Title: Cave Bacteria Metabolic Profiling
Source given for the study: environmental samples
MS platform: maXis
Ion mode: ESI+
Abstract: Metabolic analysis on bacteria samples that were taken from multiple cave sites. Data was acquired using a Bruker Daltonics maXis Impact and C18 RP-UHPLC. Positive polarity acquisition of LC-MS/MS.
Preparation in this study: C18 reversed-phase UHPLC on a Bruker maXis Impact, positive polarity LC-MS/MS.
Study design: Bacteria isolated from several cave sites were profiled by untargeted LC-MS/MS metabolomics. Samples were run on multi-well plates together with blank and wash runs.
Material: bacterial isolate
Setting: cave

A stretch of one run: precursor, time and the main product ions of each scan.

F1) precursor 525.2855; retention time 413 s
Small (0-10%): 172.0979 327.1700 420.1693 158.0781 88.0476 196.1322 90.9758 197.0185 254.9949 320.6554 441.1147 292.9102 104.9963 269.1918 442.8072 514.2393 523.2785 212.0865 | Medium (10-40%): 229.1532 254.1058 240.0833 | Large (40-100%): 525.2864

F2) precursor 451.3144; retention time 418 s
Small (0-10%): 309.1512 130.0828 178.1016 186.1110 412.1931 125.0693 172.1017 | Medium (10-40%): 321.2325 435.2148 449.2719 447.2692 151.1528 101.1102 145.0977 167.0750 235.0755 196.0182 416.1981 199.1027 353.1176 | Large (40-100%): 338.2289 451.3141

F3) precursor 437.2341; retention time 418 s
Small (0-10%): 435.2242 184.9576 123.1236 217.1097 257.1039 155.0091 239.0512 146.0762 237.1525 136.9323 414.1891 150.0575 388.1738 212.0876 289.0888 354.1867 371.9035 314.1043 326.1822 135.0766 318.1829 | Large (40-100%): 437.2332

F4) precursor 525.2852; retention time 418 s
Small (0-10%): 327.0270 365.1376 477.0721 259.2468 158.0832 235.1974 257.0688 323.6811 464.0673 173.1023 345.2061 338.0711 352.9682 181.0932 393.0374 188.9222 314.6999 165.0386 188.1395 | Medium (10-40%): 172.0933 195.0759 | Large (40-100%): 525.2885

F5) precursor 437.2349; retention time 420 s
Small (0-10%): 107.9666 191.0626 243.1340 266.9657 378.1043 240.0880 358.2421 241.0777 317.2510 358.0653 355.2686 147.0532 165.0002 187.0422 276.8941 211.1455 260.1247 | Medium (10-40%): 167.1494 211.0659 169.0204 176.0516 | Large (40-100%): 437.2337

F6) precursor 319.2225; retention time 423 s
Medium (10-40%): 227.9812 215.0327 229.9975 155.9957 201.0223 183.0065 153.9797 215.9869 115.0246 191.9320 162.9918 169.9780 113.0589 163.1365 246.0213 264.0217 255.0903 | Large (40-100%): 308.0323 278.0210 290.0205 260.0115 245.9957

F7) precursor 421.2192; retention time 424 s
Small (0-10%): 178.9515 419.2263 97.0325 377.2057 170.8213 105.0734 150.0307 186.0865 337.1469 213.1068 318.2006 349.1938 174.9850 199.0690 253.0687 173.0786 187.0069 225.0570 137.0475 264.1734 146.0978 | Large (40-100%): 421.2180

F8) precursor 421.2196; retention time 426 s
Medium (10-40%): 172.0923 419.2819 295.1873 313.2008 199.0270 149.0293 207.0137 371.2173 301.1770 200.1503 331.1935 235.0786 322.2022 124.0909 181.0531 363.9535 149.0074 137.0987 158.9950 393.1754 120.9642 | Large (40-100%): 421.2193

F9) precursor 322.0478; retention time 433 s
Small (0-10%): 248.0096 215.9866 310.0436 105.0710 167.0157 173.0107 259.8204 279.0230 230.0030 183.0015 | Medium (10-40%): 245.9964 227.9876 201.0192 215.0369 186.0100 320.1682 309.0358 | Large (40-100%): 308.0309 278.0223 290.0200 260.0122 322.0465

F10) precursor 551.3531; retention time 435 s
Small (0-10%): 277.2101 199.0943 481.2599 200.1045 301.1387 186.0845 133.1040 327.2289 329.2012 211.0401 247.2119 248.1348 244.1275 549.8065 275.1440 365.1339 95.0475 201.1274 465.2386 187.0858 341.0454 | Large (40-100%): 551.3546

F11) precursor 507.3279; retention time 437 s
Small (0-10%): 158.0808 191.1453 172.0976 421.2160 381.1869 265.2328 397.3331 184.0988 328.1275 98.0358 428.9676 215.0936 456.7741 190.1216 142.0846 144.1034 230.1201 386.3473 158.9642 134.0897 155.0637 | Large (40-100%): 507.3283

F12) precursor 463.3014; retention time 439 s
Small (0-10%): 172.0962 377.2008 435.1415 184.9901 199.0972 182.0656 217.1274 329.2266 207.0310 185.1418 433.1979 279.0519 309.0729 128.0660 220.0280 246.1443 286.0384 | Medium (10-40%): 315.1883 355.0826 158.0783 140.1036 | Large (40-100%): 463.3019

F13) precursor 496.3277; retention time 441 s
Small (0-10%): 301.1411 105.0068 108.0431 244.1400 437.2295 323.1630 98.9867 221.1174 187.0016 161.0966 158.0821 312.1628 207.0739 110.0942 157.0179 246.1349 251.0901 | Medium (10-40%): 327.2880 494.3148 254.0998 268.2615 | Large (40-100%): 496.3287

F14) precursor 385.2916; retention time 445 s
Small (0-10%): 123.0986 123.1188 142.9483 315.2009 317.1343 357.2760 269.0322 198.0215 382.2322 156.0628 158.0032 195.1314 359.2755 107.0844 179.0819 184.9871 | Medium (10-40%): 383.3108 383.2054 91.0574 158.0882 183.0970 | Large (40-100%): 385.2906

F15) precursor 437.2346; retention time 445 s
Small (0-10%): 185.0156 337.1852 432.1888 336.1769 389.2987 229.1460 199.0635 188.0277 351.1593 177.1479 358.1069 86.0945 377.1542 240.0858 139.9201 366.8794 220.0531 375.9276 156.9829 166.0642 309.1266 | Large (40-100%): 437.2355

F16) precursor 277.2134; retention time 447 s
Small (0-10%): 234.1165 97.9924 192.9247 139.1100 193.9891 85.0299 145.0187 159.9707 277.2148 267.7979 199.1504 191.8907 130.0532 120.0826 144.9924 251.1120 272.9064 193.1042 161.0612 | Medium (10-40%): 121.0259 150.0293 | Large (40-100%): 149.0230

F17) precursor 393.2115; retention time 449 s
Medium (10-40%): 353.1855 371.1860 372.1865 370.1955 123.1251 203.0631 166.0053 303.1847 229.0347 98.0180 79.9945 156.0379 204.9682 310.1150 305.1191 175.0246 188.1014 156.9929 139.0233 151.0258 218.1214 | Large (40-100%): 393.2091

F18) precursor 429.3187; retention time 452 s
Small (0-10%): 333.1514 177.0103 216.8930 139.0912 229.0527 273.1855 139.9600 144.1224 193.1197 229.0196 158.0507 188.0223 313.2980 371.1814 135.9629 265.0174 189.0840 219.1059 239.8786 258.9398 177.1135 | Large (40-100%): 429.3166

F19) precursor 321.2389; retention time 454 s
Small (0-10%): 260.0512 261.0126 | Medium (10-40%): 227.9840 245.9954 216.0226 186.0072 248.0097 201.0191 201.1557 230.9836 319.2303 155.9933 215.0365 197.9735 167.0124 269.2268 230.0004 157.1026 | Large (40-100%): 308.0326 278.0215 260.0120 290.0211

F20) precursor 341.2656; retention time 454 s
Small (0-10%): 339.1889 153.1218 103.0544 113.0886 124.1175 159.0094 177.1639 208.0849 137.0895 257.1456 219.9838 319.0490 167.0803 163.0706 | Medium (10-40%): 307.1922 175.1133 313.2631 85.0263 85.0666 194.0640 259.8493 | Large (40-100%): 341.2649

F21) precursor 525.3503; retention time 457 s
Small (0-10%): 254.0972 80.9074 81.0702 316.1901 246.9840 87.0452 347.2481 272.9624 367.2186 301.1354 329.1893 231.9985 151.1481 256.1615 336.2537 247.9784 251.1248 256.9511 291.2303 343.2407 455.2333 | Large (40-100%): 525.3476

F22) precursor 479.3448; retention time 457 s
Small (0-10%): 348.2465 477.3245 344.6677 154.0876 184.1369 87.0471 305.2584 172.0993 256.9067 300.1606 284.2396 362.9119 143.0555 178.0488 181.9853 284.9001 349.1883 233.1324 254.0979 | Medium (10-40%): 367.2652 | Large (40-100%): 479.3441 366.2609

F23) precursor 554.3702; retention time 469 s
Small (0-10%): 186.1180 280.1488 175.1360 309.1441 372.2562 383.1617 261.1325 448.2927 397.7610 308.1532 343.2207 530.3605 139.0702 244.1287 279.1748 416.2724 158.0833 145.0618 102.0880 315.1587 401.0981 | Large (40-100%): 554.3699

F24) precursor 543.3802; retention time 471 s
Medium (10-40%): 331.2061 175.1333 429.2772 506.3386 371.2361 172.0958 343.2240 311.2643 332.2081 448.2892 322.9236 313.1994 314.2031 541.2746 108.0845 218.7619 217.1245 200.9471 | Large (40-100%): 447.2901 389.2474 505.3315 117.0896

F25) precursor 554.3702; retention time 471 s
Small (0-10%): 290.1391 416.2812 262.1422 215.0527 234.1465 532.7405 551.8623 145.1073 233.1747 277.2235 357.2424 506.3313 211.1470 244.1304 372.2460 551.6055 152.0757 190.1572 385.1058 389.2430 459.7783 | Large (40-100%): 554.3718

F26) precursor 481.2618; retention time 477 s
Small (0-10%): 254.0989 225.0387 135.1206 155.0142 134.0586 121.0671 313.1434 479.2464 226.0541 186.1104 461.4257 218.1185 220.0722 359.2552 96.0852 344.2320 196.0294 355.1115 107.9688 177.0501 | Medium (10-40%): 172.0977 | Large (40-100%): 481.2614

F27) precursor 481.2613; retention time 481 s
Small (0-10%): 223.0935 193.0408 461.4276 158.9769 207.0426 307.1470 392.8291 219.1739 342.0229 255.1223 164.0672 158.0834 122.0797 286.3480 110.0588 418.1962 335.1503 421.3729 425.2131 96.0853 | Medium (10-40%): 172.0988 | Large (40-100%): 481.2617

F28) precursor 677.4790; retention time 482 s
Small (0-10%): 620.3867 675.4381 327.2318 348.9618 598.9926 630.3733 402.2618 172.0970 287.0010 420.6797 233.0960 343.2248 407.7503 238.8426 360.1528 508.8274 533.8795 184.8930 324.9453 281.0481 282.1488 | Large (40-100%): 677.4772

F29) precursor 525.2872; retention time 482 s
Small (0-10%): 172.0983 158.9669 190.9229 366.1721 152.0023 333.1664 282.1321 154.1641 184.8957 186.9148 327.2282 405.1694 347.1187 262.0104 272.1324 147.0800 438.6933 235.0911 521.2872 161.8546 385.1764 | Large (40-100%): 525.2856

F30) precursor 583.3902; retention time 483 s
Small (0-10%): 563.3679 162.9438 391.1866 284.8114 204.9770 117.0966 283.1748 151.0919 190.9118 388.9541 340.9614 526.1318 215.1258 302.1628 345.2324 133.0858 393.9829 227.9922 301.1409 169.1370 236.0979 | Large (40-100%): 583.3909

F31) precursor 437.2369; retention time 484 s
Small (0-10%): 389.3148 121.1065 241.0811 140.0002 157.0628 119.0503 186.0028 261.8914 266.9986 130.0873 399.2136 148.9761 326.2113 344.1290 392.2147 172.0944 183.1510 332.3396 195.0650 260.9368 | Medium (10-40%): 184.8947 | Large (40-100%): 437.2350

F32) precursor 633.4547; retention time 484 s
Small (0-10%): 162.9996 184.8873 447.6902 623.3856 385.1763 420.2312 345.1327 496.4564 584.2749 166.9159 283.1480 322.2633 351.7708 276.1476 474.1075 90.9873 226.9483 510.2047 184.9875 221.1146 340.3633 | Large (40-100%): 633.4551

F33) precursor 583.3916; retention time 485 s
Small (0-10%): 447.2882 307.2238 117.0924 390.2451 211.1039 301.1392 505.3340 563.3822 505.3660 411.2379 506.3363 389.2482 394.4265 163.1241 89.0639 371.2201 345.8940 142.8488 288.1640 204.9116 254.0948 | Large (40-100%): 583.3913

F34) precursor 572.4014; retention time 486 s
Medium (10-40%): 570.3184 371.2397 313.1969 506.3404 331.2101 448.2926 197.1111 449.2999 117.0869 184.8922 504.3256 175.1090 293.2096 390.2455 564.4005 172.0963 332.2193 201.0714 | Large (40-100%): 389.2515 447.2928 505.3323 569.3197

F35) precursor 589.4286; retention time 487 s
Small (0-10%): 288.2012 149.1315 332.1804 334.2123 262.1329 329.2487 177.0186 298.8845 346.7968 525.2828 175.0669 237.1102 337.1112 221.1147 244.9236 174.0637 331.1595 547.2874 344.7970 | Medium (10-40%): 301.1326 339.2094 | Large (40-100%): 589.4277

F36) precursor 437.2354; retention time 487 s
Small (0-10%): 394.2095 264.1611 116.0632 183.1554 229.0321 263.1315 352.7971 175.9597 242.1040 270.3156 149.0903 272.1587 215.0122 284.0541 319.1345 105.0660 286.0523 168.0634 213.1075 350.7392 | Medium (10-40%): 172.0945 | Large (40-100%): 437.2353

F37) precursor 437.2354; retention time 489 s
Small (0-10%): 124.9384 222.1504 206.1969 184.0695 435.2237 190.1245 343.2188 168.0607 184.8928 305.2445 172.0996 210.9189 293.1013 317.0781 233.8186 123.0679 224.0149 111.0412 225.0932 238.8518 240.0884 | Large (40-100%): 437.2347

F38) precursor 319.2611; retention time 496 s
Small (0-10%): 83.0492 260.9975 277.8547 177.1323 242.0853 198.1309 307.9210 184.8929 230.9839 | Medium (10-40%): 245.9983 186.0094 230.0014 227.9828 215.0372 199.9875 215.9826 197.9695 260.0425 | Large (40-100%): 308.0315 290.0205 260.0121 278.0241

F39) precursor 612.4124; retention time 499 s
Small (0-10%): 389.2500 447.2915 261.1232 109.1058 182.0839 247.1030 332.2193 449.2944 101.0704 517.7761 563.3834 373.2329 455.8065 610.2673 102.0921 390.2548 331.1703 176.1337 522.6317 271.8243 610.1804 | Large (40-100%): 612.4125

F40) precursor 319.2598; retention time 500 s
Small (0-10%): 113.0588 217.0135 233.0475 197.9736 224.0388 201.1660 216.0225 246.0479 | Medium (10-40%): 319.2592 227.9871 248.0142 220.0135 230.0011 215.0362 153.9782 201.0211 291.0326 | Large (40-100%): 278.0210 308.0320 290.0222 260.0127 245.9970

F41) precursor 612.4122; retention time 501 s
Small (0-10%): 390.2531 331.2052 319.2660 205.9117 610.3714 107.9669 447.2952 609.3631 61.0692 371.2335 273.0482 273.2059 495.7880 534.7620 543.6011 74.9613 421.0551 551.3497 286.8362 492.0021 202.8964 | Large (40-100%): 612.4128

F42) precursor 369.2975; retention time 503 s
Small (0-10%): 220.9227 137.1176 161.1272 269.2317 284.8131 263.0542 247.0562 111.0789 109.0623 135.1153 239.0917 141.0914 198.1171 202.0337 307.0393 185.8728 310.2137 160.9758 | Medium (10-40%): 81.0703 93.0717 178.1737 | Large (40-100%): 369.2959

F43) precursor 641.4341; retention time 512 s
Small (0-10%): 389.2453 343.2193 117.0978 505.3422 451.4884 175.1365 639.3569 505.1935 506.3297 184.8934 115.0803 447.2915 159.0122 279.2617 416.9660 128.0889 130.0830 226.0847 197.1224 291.1244 573.5529 | Large (40-100%): 641.4342

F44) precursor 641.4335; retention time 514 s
Small (0-10%): 447.2953 115.0739 600.5118 363.2493 217.1248 504.3170 506.3278 622.4088 559.4681 561.3723 200.8685 215.1464 243.9417 153.0654 446.2618 528.1815 621.4241 545.4936 163.0099 342.9798 175.0328 | Large (40-100%): 641.4346

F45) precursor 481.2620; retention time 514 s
Small (0-10%): 191.1088 479.4408 190.1214 371.1452 85.0301 119.9740 236.1554 149.1194 121.0928 128.9970 143.0984 461.4277 172.0998 277.2224 194.0781 319.2553 129.1076 121.0651 181.1246 212.0842 | Medium (10-40%): 236.1270 | Large (40-100%): 481.2637

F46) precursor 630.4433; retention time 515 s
Medium (10-40%): 622.4156 313.1974 117.0906 233.1760 446.2895 621.4169 184.8882 561.3669 564.3896 545.3636 390.2620 101.0984 115.0771 190.1109 429.2870 | Large (40-100%): 389.2509 505.3350 563.3717 331.2086 447.2921 175.1333 506.3365

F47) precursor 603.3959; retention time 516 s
Small (0-10%): 140.0544 467.4102 | Medium (10-40%): 521.3893 543.3746 491.2713 522.4081 239.0944 544.3896 325.2124 172.0998 237.1133 361.2087 280.2158 560.3841 407.1969 184.8877 95.0845 110.0756 333.1453 275.1018 459.3146 | Large (40-100%): 603.3975

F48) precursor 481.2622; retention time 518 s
Small (0-10%): 245.2287 173.0974 348.8730 236.1257 324.7556 478.8810 448.0609 198.0835 191.1044 286.1431 295.7962 190.1331 191.1264 192.1307 130.0875 157.0381 263.1187 186.1385 194.0502 223.9109 | Medium (10-40%): 172.0964 | Large (40-100%): 481.2608

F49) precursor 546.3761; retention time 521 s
Small (0-10%): 435.2530 489.3156 543.3845 184.8876 323.1276 377.1935 315.2297 225.0746 364.1758 444.3865 510.4610 353.0921 281.1212 207.0628 135.0792 164.1514 451.2304 223.0995 276.1616 | Medium (10-40%): 434.2501 322.1259 | Large (40-100%): 546.3748

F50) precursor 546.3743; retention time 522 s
Small (0-10%): 489.3140 186.1113 322.1257 528.4760 225.1141 432.2323 268.1172 305.1021 322.2741 441.8257 165.1636 317.1737 354.9471 137.1269 147.1186 169.1448 | Medium (10-40%): 434.2544 544.3622 435.2527 377.1935 172.0987 | Large (40-100%): 546.3752

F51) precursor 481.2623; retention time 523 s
Small (0-10%): 184.8883 479.3377 478.3570 478.3179 266.1484 182.9896 315.1908 437.1501 99.0640 216.9138 125.1078 387.2859 265.1454 219.9781 368.2481 283.1272 412.4077 182.1248 256.2349 415.3638 199.0918 | Large (40-100%): 481.2610

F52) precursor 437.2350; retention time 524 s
Small (0-10%): 87.0434 184.8870 435.3046 189.0078 147.0029 127.0760 149.1315 149.0101 132.0216 177.0000 333.1809 156.9782 172.0266 250.1149 317.1489 151.9901 245.1507 257.0661 390.2686 201.0450 183.0461 | Large (40-100%): 437.2363

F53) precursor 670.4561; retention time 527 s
Small (0-10%): 343.1990 361.2122 447.2957 162.9063 389.2477 99.0810 175.1384 315.1177 341.2599 563.3788 668.4397 323.1486 499.2654 521.2254 256.2102 301.1267 171.0639 251.1625 302.2135 439.3820 420.3019 | Large (40-100%): 670.4564

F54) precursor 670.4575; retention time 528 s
Small (0-10%): 448.3013 505.3357 361.2098 563.3879 447.2865 667.4088 668.4088 561.3618 172.0952 243.1329 564.3706 184.8911 362.2246 269.1283 480.4282 153.1102 257.7082 333.1461 343.2167 622.0366 383.9813 | Large (40-100%): 670.4589

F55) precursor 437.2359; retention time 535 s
Small (0-10%): 435.3066 269.1145 211.0955 389.3033 93.0698 228.9240 336.1195 434.3372 252.8735 343.2635 284.1059 185.8892 226.7786 126.0542 172.0935 173.9196 193.1958 291.2093 212.0844 399.3175 327.2178 | Large (40-100%): 437.2359

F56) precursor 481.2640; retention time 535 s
Small (0-10%): 176.0706 159.0924 186.1305 254.0993 111.1146 377.9586 461.4218 186.1956 308.1028 461.1613 125.1097 236.9053 179.1462 214.1360 438.2152 144.0822 246.1043 189.0873 225.8904 | Medium (10-40%): 184.8905 172.0976 | Large (40-100%): 481.2619

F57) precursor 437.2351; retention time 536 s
Small (0-10%): 95.0967 435.3510 101.0623 255.8277 195.1872 200.1252 361.0473 135.0514 153.9839 198.0889 435.2112 145.1002 172.0969 409.7354 311.1313 161.1018 317.1629 146.0164 173.1024 357.3064 | Medium (10-40%): 184.8867 | Large (40-100%): 437.2351

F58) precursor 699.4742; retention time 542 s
Small (0-10%): 117.0898 389.2478 175.1333 671.9303 505.3412 107.9687 188.0714 564.3755 622.4127 405.2450 164.0137 186.1206 451.7197 638.4468 158.0844 581.7115 217.0542 694.5732 101.0922 424.2747 693.0757 | Large (40-100%): 699.4756

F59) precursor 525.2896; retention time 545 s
Small (0-10%): 172.1099 522.6003 249.1054 140.0542 523.5996 228.1602 240.0851 268.1267 230.0286 274.1064 167.0699 319.2690 495.8492 186.9147 422.2259 185.0199 234.1045 105.0760 146.9208 195.0982 | Medium (10-40%): 184.8900 | Large (40-100%): 525.2881

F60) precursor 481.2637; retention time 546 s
Small (0-10%): 90.9777 220.9961 348.8822 98.9827 428.8439 181.9529 234.1135 479.3188 139.1124 473.9253 232.0408 310.3321 381.3191 371.1906 141.1714 348.0930 161.0083 122.0577 229.1550 | Medium (10-40%): 141.1313 254.1001 | Large (40-100%): 481.2603

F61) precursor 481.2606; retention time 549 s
Small (0-10%): 184.8880 110.0586 254.1011 172.0949 298.1694 342.8475 272.1450 296.0930 478.3042 479.2301 163.8506 179.0898 163.1466 147.1183 184.0772 267.1249 291.2830 401.3921 433.3630 287.1621 413.1540 | Large (40-100%): 481.2617

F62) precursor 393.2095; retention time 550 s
Small (0-10%): 172.0954 391.2423 159.1170 199.1672 295.2350 346.8478 281.2842 377.1656 107.9687 264.1346 158.0781 186.1082 | Medium (10-40%): 158.9626 149.0217 107.0906 163.9448 171.0065 87.0433 188.1067 373.3228 135.0789 | Large (40-100%): 393.2104

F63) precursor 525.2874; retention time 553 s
Small (0-10%): 184.8913 90.9796 238.1238 441.8007 408.2635 162.9968 249.1054 312.2397 523.2708 288.0689 324.8945 361.8063 446.7184 151.0331 460.4686 123.1162 172.0889 523.5898 232.9044 226.2514 | Medium (10-40%): 522.6040 | Large (40-100%): 525.2869
